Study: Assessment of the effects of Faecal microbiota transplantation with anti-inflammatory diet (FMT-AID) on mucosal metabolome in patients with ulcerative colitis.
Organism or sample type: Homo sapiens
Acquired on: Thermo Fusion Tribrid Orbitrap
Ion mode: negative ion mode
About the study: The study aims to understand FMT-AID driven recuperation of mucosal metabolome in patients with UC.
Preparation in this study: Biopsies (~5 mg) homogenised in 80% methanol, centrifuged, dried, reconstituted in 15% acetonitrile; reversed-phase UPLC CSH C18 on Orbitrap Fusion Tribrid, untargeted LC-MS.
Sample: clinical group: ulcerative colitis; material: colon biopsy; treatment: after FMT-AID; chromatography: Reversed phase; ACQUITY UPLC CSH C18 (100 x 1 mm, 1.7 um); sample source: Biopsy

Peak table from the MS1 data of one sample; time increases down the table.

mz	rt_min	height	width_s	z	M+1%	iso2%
311.1356	9.90	6.7e4	7	-	-	-
265.1300	9.90	3.1e4	9	-	-	-
486.3441	9.90	2.5e4	14	-	-	-
636.3499	9.90	2.2e4	23	-	-	-
432.1612	9.90	1.9e4	20	-	-	-
453.1593	9.90	1.8e4	21	-	-	-
502.2844	9.90	1.6e4	12	-	-	-
309.1017	9.90	1.1e4	20	-	-	-
301.2024	9.90	1.0e4	9	-	-	-
138.0195	9.90	9.2e3	11	-	-	-
450.2991	9.93	5.9e4	23	1	23	-
451.1641	9.93	4.6e4	23	-	-	-
678.4855	9.93	4.4e4	18	1	42	-
313.0786	9.93	2.4e4	5	-	-	-
403.2103	9.93	2.4e4	9	-	-	-
376.9854	9.93	2.3e4	7	-	-	-
506.3254	9.93	1.7e4	14	-	-	-
395.2205	9.93	1.6e4	20	-	-	-
434.1943	9.93	1.6e4	14	-	-	-
439.2078	9.93	1.2e4	16	-	-	-
362.2417	9.93	1.2e4	7	-	-	-
287.6120	9.93	1.2e4	25	-	-	-
68.9955	9.93	1.0e4	16	-	-	-
395.1748	9.96	7.6e4	11	-	-	-
243.1967	9.96	6.7e4	9	-	-	-
449.1624	9.96	5.7e4	11	-	-	-
334.0910	9.96	5.0e4	7	-	-	-
475.1974	9.96	4.7e4	9	-	-	-
338.1322	9.96	4.4e4	7	-	-	-
391.1202	9.96	3.5e4	5	-	-	-
403.1463	9.96	3.5e4	5	-	-	-
343.2126	9.96	2.7e4	12	-	-	-
323.1176	9.96	1.5e4	11	-	-	-
580.2353	9.96	1.3e4	18	-	-	-
287.1058	9.96	1.1e4	20	-	-	-
283.2434	9.96	1.0e4	14	-	-	-
300.2546	9.99	1.8e4	9	-	-	-
480.3269	9.99	1.1e4	9	-	-	-
337.2062	9.99	1.0e4	18	-	-	-
403.1584	10.02	9.9e4	18	1	23	-
